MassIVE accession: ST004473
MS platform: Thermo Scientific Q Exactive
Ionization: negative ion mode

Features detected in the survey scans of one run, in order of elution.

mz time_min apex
145.003 11.49 9.5e4
349.083 11.49 4.9e4
283.053 11.49 4.2e4
101.061 11.51 3.7e5
207.058 11.51 3.0e5
158.939 11.51 2.1e5
174.037 11.51 1.7e5
287.090 11.51 5.0e4
71.032 11.51 4.5e4
116.044 11.51 4.3e4
474.137 11.51 4.2e4
566.234 11.51 4.0e4
145.030 11.54 3.9e5
357.109 11.54 2.6e5
114.934 11.54 1.8e5
131.035 11.54 1.4e5
130.134 11.54 1.3e5
269.059 11.54 1.1e5
249.069 11.54 9.6e4
248.197 11.54 8.6e4
269.086 11.54 6.3e4
223.156 11.54 5.6e4
255.090 11.54 5.5e4
259.076 11.54 5.3e4
116.969 11.54 4.8e4
328.104 11.54 4.8e4
301.152 11.54 4.7e4
119.050 11.54 4.3e4
250.076 11.56 1.9e5
185.039 11.56 7.6e4
138.067 11.56 5.2e4
107.053 11.56 5.0e4
125.052 11.58 1.4e5
181.070 11.58 1.2e5
113.055 11.58 7.8e4
452.159 11.58 5.3e4
74.030 11.58 4.6e4
453.163 11.61 2.8e5
184.152 11.61 1.8e5
311.169 11.61 1.4e5
